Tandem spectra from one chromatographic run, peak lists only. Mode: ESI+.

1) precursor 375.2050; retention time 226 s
strong (>30%): 100.1133 116.0720 130.0548 138.0613 180.0360 190.1113 216.1550 233.1658 235.1240 247.1449 252.1552 255.1278 276.0159 289.2063 295.1188 295.8573 317.1286 375.1997

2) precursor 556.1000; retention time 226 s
strong (>30%): 277.1333 303.0838 458.2107 512.1320 512.1487 513.1371
medium (5-30%): 163.0913 201.1006 216.1422 223.1198 323.2027 331.0946 412.2823 416.2478 493.1935 525.2300 538.3053 539.1838

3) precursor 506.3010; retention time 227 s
strong (>30%): 447.1478 506.2989
medium (5-30%): 86.0989 97.0708 130.0459 173.0824 183.0814 228.0952 238.1554 249.1348 251.0807 289.1483 313.1997 388.2502 406.1201 463.1944 488.1482 489.2634

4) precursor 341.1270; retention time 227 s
strong (>30%): 101.0607 105.0710 112.1115 120.0835 124.0784 126.1018 140.1097 141.1002 145.1027 149.0970 163.1184 178.1250 229.1589 239.1588 241.0811 253.1116 324.1551 324.2024

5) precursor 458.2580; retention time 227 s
strong (>30%): 102.0564 114.0965 133.0669 136.0798 157.0961 174.1508 227.1734 228.0561 229.1279 243.1500 255.1174 286.1265 297.1649 352.1407 383.2494 392.1820 399.2078 458.2648

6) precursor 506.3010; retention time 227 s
strong (>30%): 506.2993
medium (5-30%): 104.1062 146.9798 161.1388 221.1401 245.1272 275.1734 302.1190 336.1370 394.2349 425.0170 434.2212 440.1471 444.1979 447.1369 447.2253 448.1442 488.2814

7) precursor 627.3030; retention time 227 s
strong (>30%): 104.1148 144.1124 225.1319 293.0764 299.1043 326.1219 357.2189 369.1691 386.2469 393.1687 453.8883 489.4574 492.0091 497.2398 500.3231 517.3445 549.2281 597.2604

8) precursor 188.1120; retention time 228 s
strong (>30%): 109.0923 115.0576 133.1054 142.0810 144.0796 146.0888 160.0970 160.1091 160.1164 160.1296 161.1179 172.1183 173.0878 173.1031 173.1218
medium (5-30%): 91.0570 117.0546 143.0778

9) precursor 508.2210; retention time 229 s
strong (>30%): 130.0542 136.0772 170.0715 201.1253 243.1019 281.1433 300.1033 327.0743 350.0962 351.1951 427.0768 429.1812 450.0622 473.2073 490.2907 491.1673 491.2646 495.2013

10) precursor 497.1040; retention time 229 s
strong (>30%): 146.0654 321.0872 321.0995
medium (5-30%): 194.0894 208.0673 215.1467 217.1016 243.1772 253.1088 271.1816 320.1830 322.0993 363.0987 363.1153 365.1420 391.1480 480.2408 481.3462

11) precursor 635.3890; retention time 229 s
strong (>30%): 361.1823 425.2058 635.3818
medium (5-30%): 123.0784 127.0813 165.1008 198.0442 281.1352 437.6840 502.2253 514.2715 542.8293 565.2485 589.2192 591.1406 617.3494 618.2656 630.2656

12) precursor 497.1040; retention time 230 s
strong (>30%): 321.0975 363.1155 479.2532
medium (5-30%): 118.0685 129.1059 146.0671 189.1025 214.1595 217.0985 218.0966 302.1382 340.1520 363.2350 379.1934 414.2137 434.2140 451.1294 452.2185

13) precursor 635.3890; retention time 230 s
strong (>30%): 206.0791 217.1255 261.1088 287.1816 319.0633 334.1541 335.0778 351.7185 370.1459 409.1978 421.1775 435.2055 463.1071 470.2104 507.1420 521.2471 592.3266 619.3108

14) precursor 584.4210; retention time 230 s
strong (>30%): 134.1199 228.1605 311.2386 566.4431 584.4175
medium (5-30%): 93.0679 129.0514 139.0844 229.1151 278.1443 307.0888 356.1019 359.1490 435.3370 465.0416 516.2351 538.1961 567.4341

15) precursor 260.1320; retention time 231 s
strong (>30%): 122.1008 133.0942 134.1068 139.0716 139.0788 146.1018 160.0750 160.1138 163.1056 172.1123 174.1004 176.1525 178.0877 178.1024 185.0621 191.1663 214.1693 228.1891

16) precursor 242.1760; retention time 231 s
strong (>30%): 67.0576 98.0972 107.0983 109.1001 109.1068 110.0611 116.1066 121.0965 136.0739 156.1038 158.0835 172.1113 177.0698 195.1116 201.2069 223.0982 227.1344
medium (5-30%): 166.0821

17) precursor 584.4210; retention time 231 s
strong (>30%): 84.0792 133.0664 135.0848 139.0788 152.1101 210.1564 229.1554 287.1296 322.2163 348.1758 360.1439 371.2299 398.8167 435.3364 479.0906 486.1573 493.1588 566.4292

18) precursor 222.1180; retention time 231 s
strong (>30%): 137.0837
medium (5-30%): 108.0818 109.0891 136.0761 138.0885

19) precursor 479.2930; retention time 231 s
strong (>30%): 120.0917 174.1591 177.0929 206.0968 219.1354 235.1404 255.1417 267.1405 277.1371 293.1888 303.0483 340.1078 346.1222 357.2307 375.2630 380.4545 420.2969 462.2451

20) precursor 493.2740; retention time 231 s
strong (>30%): 379.2684
medium (5-30%): 179.1135 202.0755 233.1692 379.2848 380.2753 407.9365 437.2403
weak (<5%): 113.0730 145.0683 247.1564 261.1532 277.1199 364.2359 369.0901 437.2671 475.2336 476.2391

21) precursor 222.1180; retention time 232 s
strong (>30%): 137.0837
medium (5-30%): 108.0815 109.0891 136.0761 138.0927

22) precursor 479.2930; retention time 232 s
strong (>30%): 138.0751 139.1272 145.0635 198.1204 240.1229 332.0274 362.2218 369.1460 426.2212 433.1669 461.2316 462.2568
medium (5-30%): 150.0953 174.1425 216.0834 243.1364 347.2481 438.1727

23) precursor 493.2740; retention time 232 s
strong (>30%): 379.2679
medium (5-30%): 193.1406 380.2795 476.1662
weak (<5%): 166.0846 280.1605 292.1415

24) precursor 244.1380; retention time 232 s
strong (>30%): 121.0902
medium (5-30%): 108.0492 120.0815 122.0943 122.1005 167.0668 212.1115 217.0859 228.1025 229.1119
weak (<5%): 95.0864 96.0819 139.9802 145.1044 186.0914 226.1293

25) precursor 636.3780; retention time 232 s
strong (>30%): 185.1033 307.1700 380.1805 385.1254 392.2198 435.2249 455.1616 475.7257 493.1758 576.2091 619.3041
medium (5-30%): 263.0500 369.1876 388.1188 463.1088 479.2577 497.5748 545.1492

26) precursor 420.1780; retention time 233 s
strong (>30%): 130.0587 137.1364 153.0792 162.1309 164.1575 173.1057 201.1724 212.1277 245.1050 260.1767 262.1186 266.1495 288.0907 288.1100 322.0857 403.1183 404.2846 420.1802

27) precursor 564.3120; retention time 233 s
strong (>30%): 520.3450
medium (5-30%): 171.1122 173.1102 219.0790 237.1997 255.1505 260.1595 309.1522 353.1929 399.2243 465.3055 465.3299 488.0417 518.2530 520.3667 521.3519 547.1479 548.2092

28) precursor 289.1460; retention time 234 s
strong (>30%): 204.1030
medium (5-30%): 56.0490 124.1144 147.1041 148.1128 158.0940 202.1602 272.1724
weak (<5%): 93.0695 120.0809 135.0813 145.0881 172.0735 200.0998 232.1355

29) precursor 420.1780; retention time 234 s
strong (>30%): 120.0765 140.1591 190.1272 191.1171 199.1446 208.1609 209.1186 212.1332 214.1525 226.0972 243.1232 248.1452 261.1479 286.1230 289.1801 328.0858 375.1854 402.2444

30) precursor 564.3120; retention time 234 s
strong (>30%): 520.3566
medium (5-30%): 141.0963 174.1451 179.0013 201.1236 227.0780 283.0280 287.1478 327.0337 363.9855 383.0373 392.2935 447.1788 465.3274 520.3239 521.3494 521.9675 546.2266

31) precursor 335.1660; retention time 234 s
strong (>30%): 115.0670 121.0825 135.0717 137.0809 148.1187 152.1083 157.1014 159.1179 176.1086 191.1165 215.1144 219.1656 236.0938 254.1769 275.1847 278.1776 289.0978 318.2076

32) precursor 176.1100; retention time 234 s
strong (>30%): 146.0965
medium (5-30%): 77.0383 78.0344 105.0709 105.0779 111.0275 120.0909 129.0752 132.0811 134.1148 147.0924 160.1105 160.1223 161.0863 161.1080 161.1183 161.1315 162.0721

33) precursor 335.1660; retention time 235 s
strong (>30%): 105.0350 112.1146 121.0908 135.1054 162.1282 163.1006 174.0948 187.0139 194.1176 207.0841 249.0732 260.1525 263.2061 272.1306 277.1140 292.1725 301.1386 318.1665

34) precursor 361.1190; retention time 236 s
strong (>30%): 105.0367 162.1292 166.0975 171.0795 207.0758 213.0691 279.1390 303.1360 344.1958
medium (5-30%): 74.0628 98.0577 167.1363 169.0909 190.1151 191.0882 208.1432 301.2024 326.2122

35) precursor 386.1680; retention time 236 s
strong (>30%): 83.0364 86.1040 97.0630 114.0919 116.1114 125.0957 132.1043 137.0967 145.0797 176.0780 187.1194 196.1199 210.1555 212.1404 217.0564 229.1825 258.1526 281.1682

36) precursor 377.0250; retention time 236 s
strong (>30%): 105.0353 160.9896 172.9758
medium (5-30%): 77.0379 109.1115 110.0658 126.9677 126.9787 128.9731 154.9712 161.0017 164.1098 172.9662 178.1370 206.1133 220.1472 295.0133 295.0307

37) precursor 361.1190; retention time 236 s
strong (>30%): 171.0825 188.1170 303.1270 303.1435 315.1611
medium (5-30%): 81.0757 107.0845 113.0604 119.0829 155.1105 168.0675 174.1258 189.1072 215.0947 231.1226 275.1162 321.1637 343.2267

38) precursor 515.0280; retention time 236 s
strong (>30%): 160.9952 283.0276 388.2358 497.3297
medium (5-30%): 110.9779 133.0639 163.0841 177.1126 229.1239 233.0200 261.1310 305.1773 327.1461 339.1348 371.2817 385.1700 415.2643 425.2177

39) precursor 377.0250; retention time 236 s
strong (>30%): 105.0348 160.9931 172.9801
medium (5-30%): 77.0355 77.0430 98.1053 122.0968 154.9667 172.9692 207.1267 237.1367 246.1529 260.1104 262.1393 295.0165 296.1575 332.1947 333.2229

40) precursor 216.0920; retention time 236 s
strong (>30%): 83.0855 98.0208 98.0268 127.0542 142.0713 143.0727 144.0783 171.0813 172.0750 188.0715
medium (5-30%): 77.0424 128.0649 130.0759 140.0346 142.0610 156.0781 170.0635 198.0686

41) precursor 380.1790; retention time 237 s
strong (>30%): 93.0692 112.1177 123.0831 137.0917 161.0902 166.1563 175.1163 203.1215 231.1362 231.1512 233.0824 235.1437 288.1749 290.1195 296.1136 335.1305 362.1969 363.2316

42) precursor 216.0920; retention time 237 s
strong (>30%): 98.0256 143.0726 144.0853 188.0652
medium (5-30%): 83.0869 105.0753 115.0536 117.0634 143.0842 144.0780 154.0719 156.1018 170.0567 171.0814 172.0748 182.1102 186.0744 188.0799

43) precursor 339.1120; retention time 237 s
strong (>30%): 258.0869 258.1145
medium (5-30%): 110.0726 112.1127 133.1011 133.1092 135.0818 136.0770 149.0201 212.1046 214.0938 240.1078 252.0349 258.0776 273.1496 286.1782 295.1600 304.1900

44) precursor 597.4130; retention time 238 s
strong (>30%): 128.0677 207.1064 228.1694 338.2039 340.2660 354.2463 359.1660 405.1913 453.3525 454.3434 454.3582 463.1939 467.3221 521.2422 525.3010 579.3537 580.4141 581.4282

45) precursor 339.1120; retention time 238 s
strong (>30%): 240.1076 258.1173
medium (5-30%): 79.0584 97.0613 114.0699 142.0544 151.0854 159.1183 192.1054 211.0553 212.1125 214.1216 247.2033 258.0787 261.1722 304.1878 321.1647 322.2023

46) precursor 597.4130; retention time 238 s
strong (>30%): 114.0928 226.1959 244.2011 309.0884 322.2537 337.2212 340.2666 357.2942 453.3461 467.3308 470.3684 519.2397 538.1919 579.4092 579.4289 580.4187 581.4128 592.7952

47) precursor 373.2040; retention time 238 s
strong (>30%): 114.0915
medium (5-30%): 95.0905 128.0718 140.0741 174.1500 182.1548 210.1493 262.1947 356.1743 356.1984
weak (<5%): 96.0780 105.8573 111.0418 114.0533 121.0503 123.0847 191.0789 214.1486

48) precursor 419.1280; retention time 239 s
strong (>30%): 109.0690 112.0522 112.1095 116.1081 134.1218 153.0973 187.0690 231.0787 241.1368 252.9828 285.1350 338.1655 358.1853 361.1393 361.1552 375.1316 401.2666 402.2028

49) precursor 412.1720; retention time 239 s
strong (>30%): 116.1073 122.0982 172.9771 174.1523 184.1420 194.0850 200.0916 246.1337 262.1622 286.1852 290.1492 314.1324 340.1818 394.1843 395.1367 395.2216 396.3291 412.1665

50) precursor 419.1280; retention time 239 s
strong (>30%): 96.0854 110.0672 121.0640 133.0665 139.0794 160.1163 175.1619 207.0754 213.1308 245.0899 250.1516 259.0701 270.1200 342.1763 359.2266 361.1491 373.2206 402.2197

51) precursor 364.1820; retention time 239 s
strong (>30%): 123.0805 246.1512
medium (5-30%): 111.0884 148.0747 148.0842 151.0522 160.9941 193.1079 194.1194 200.1470 222.0780 247.1557 261.1617 282.1331 304.1781 346.2092 347.1814 347.2018

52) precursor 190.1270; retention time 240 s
strong (>30%): 91.0555
medium (5-30%): 106.0645 107.0815 115.0566 122.0957 129.0674 130.0813 131.0940 132.0467 134.1018 135.0917 136.0896 146.0650 146.0950 148.0735 148.0810 157.1097 176.0668

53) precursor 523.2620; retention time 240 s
strong (>30%): 128.0840 144.0530 195.1145 197.1012 209.1252 258.1618 265.1252 288.1774 360.0565 380.1362 388.1971 389.2017 396.2362 421.2205 425.2845 442.1454 478.3018 506.3495

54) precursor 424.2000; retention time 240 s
strong (>30%): 100.1125 105.0338 156.1407 174.1499 383.1478 406.2262 424.1984
medium (5-30%): 122.1046 139.0720 183.1563 209.1278 223.0603 290.1745 323.1841 366.1446 370.1926 370.2367 402.1431

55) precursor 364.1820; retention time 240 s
strong (>30%): 246.1512
medium (5-30%): 101.0602 123.0807 131.0513 140.0633 148.0773 148.1174 150.0924 160.1250 200.1390 200.1565 207.1127 219.1149 231.1685 247.1467 247.1553 323.1489 346.2003

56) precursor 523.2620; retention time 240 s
strong (>30%): 89.0650 130.0534 205.1692 222.9855 267.1078 309.1938 390.2470 419.0988 448.2374 466.1959 479.2687 500.9963
medium (5-30%): 192.1548 247.1354 329.1124 396.2300 409.2008 515.0689

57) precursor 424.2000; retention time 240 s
strong (>30%): 174.1496
medium (5-30%): 95.0560 112.0843 116.1072 156.1356 156.1443 161.1094 176.0719 187.1163 192.1561 197.0996 227.0326 252.1656 267.0999 324.1705 337.1700 365.1662 406.2389

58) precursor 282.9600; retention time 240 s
strong (>30%): 160.9904
medium (5-30%): 88.9989 102.0555 108.0899 109.0900 117.0050 123.0846 134.1023 149.0958 161.0892 167.1693 179.1190 184.0938 226.1794 238.1205 247.2315 265.2271 265.2365

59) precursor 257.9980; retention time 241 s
strong (>30%): 132.9734 132.9814
medium (5-30%): 109.0801 118.0679 128.0508 168.0654 171.0648 172.0839 172.1189 174.0057 174.0128 175.9708 176.9632 183.1113 211.0596 212.0508 212.0665 240.1851

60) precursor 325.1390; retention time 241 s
strong (>30%): 87.0455 98.0975 112.1108 112.1182 121.0953 133.0614 135.0806 137.0426 149.0966 151.0533 179.1483 198.0905 201.0968 226.1395 244.0556 279.1556 289.1933 307.1652

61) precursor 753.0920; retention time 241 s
strong (>30%): 233.0155 283.0305 393.0130 399.0393
medium (5-30%): 233.0296 249.0089 277.0075 283.0428 284.0299 295.0202 349.0298 371.0421 394.0288 400.0392 515.0572 731.8629
weak (<5%): 327.0540 355.0650

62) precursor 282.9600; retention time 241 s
strong (>30%): 117.0018 160.9935
medium (5-30%): 83.0843 107.0888 109.0670 112.1134 119.0902 125.0968 126.0992 137.1054 141.0635 148.1284 164.1551 168.1608 170.0555 176.1140 202.1238 264.2341

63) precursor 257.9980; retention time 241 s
strong (>30%): 132.9748
medium (5-30%): 77.0382 117.0576 127.0615 131.0955 131.9787 132.9840 154.1235 174.0045 176.9599 184.0598 185.1134 186.0999 198.0939 212.0539 212.0608 231.1456 241.0912

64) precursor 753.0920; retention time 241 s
strong (>30%): 283.0300 399.0399
medium (5-30%): 230.1574 233.0142 233.0276 277.0029 284.0269 284.0379 295.0198 349.0352 371.0365 393.0074 393.0210 400.0473 441.2113 515.0537 607.0866
weak (<5%): 388.1773

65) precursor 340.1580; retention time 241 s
strong (>30%): 258.1054 258.1149
medium (5-30%): 112.1104 112.1168 146.0646 154.1251 172.1446 195.1501 212.1070 212.1182 214.1260 221.1203 228.1752 240.1044 258.1279 259.1166 305.1493 323.1600

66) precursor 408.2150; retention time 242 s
strong (>30%): 78.0453 120.0836 123.0844 135.1133 175.0721 191.0964 191.1123 205.1434 219.1153 235.0316 238.1500 251.0894 262.1175 287.1880 291.1209 301.1512 336.2240 408.2157

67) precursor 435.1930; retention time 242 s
strong (>30%): 135.0554 166.0892 201.0875 203.0526 217.1110 232.1130 247.1330 260.0392 280.1468 291.1961 313.2279 319.1445 356.1703 372.1868 387.2002 389.1370 417.1880 417.2664

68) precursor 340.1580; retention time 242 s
strong (>30%): 188.1358 212.0995 214.1257 240.1104 253.1483 258.1105 258.1216 295.1534
medium (5-30%): 109.0692 112.1103 129.0986 192.1084 193.0904 197.0781 197.0870 199.1368 295.1683 323.1456

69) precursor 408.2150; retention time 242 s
strong (>30%): 120.0756 129.0811 135.0824 210.1584 215.1425 215.1541 217.1346 225.1362 260.0901 295.1704 321.1857 326.1698 345.1645 362.2165 367.0173 372.2233 380.2614 390.2332

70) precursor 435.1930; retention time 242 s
strong (>30%): 130.0508 269.1234 277.1641 377.1872 417.2177 435.1891
medium (5-30%): 115.0779 139.1116 155.0828 204.1509 233.1295 240.0943 277.1367 302.1920 371.1681 378.1760 418.1462 419.1616

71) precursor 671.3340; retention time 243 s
strong (>30%): 190.1402 305.2102 340.1717 393.1509 468.1267 492.2436 512.1153 542.2900 600.2298 608.2564 609.3316 624.0661
medium (5-30%): 241.1626 555.3188 575.5937 629.1371 639.3335 655.3130

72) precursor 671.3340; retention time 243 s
strong (>30%): 131.0584 202.0680 209.0853 224.1300 227.1023 314.1233 339.0392 389.1082 391.1690 424.2133 451.0900 464.1606 471.0767 482.2005 526.1021 538.0662 572.6315 627.3607

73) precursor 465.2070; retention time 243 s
strong (>30%): 174.1578 175.0824 178.1223 212.1294 218.0576 237.0797 243.1531 262.1164 285.1751 297.1347 314.1875 334.1254 361.1518 365.3073 419.1906 419.2640 447.2617 448.2310

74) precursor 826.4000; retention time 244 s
strong (>30%): 826.4062
medium (5-30%): 243.0573 619.3201 683.8367 704.3658 707.3600 707.8741 739.3480 739.8533 739.8751 740.3563 785.3845 788.8886 789.3815 790.9824
weak (<5%): 674.2950 726.8619 762.2495

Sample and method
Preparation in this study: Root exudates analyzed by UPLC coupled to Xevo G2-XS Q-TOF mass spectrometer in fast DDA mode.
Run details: run type: pooled QC
Dataset: CoverCrop RootExudates LCMS/MS DDA
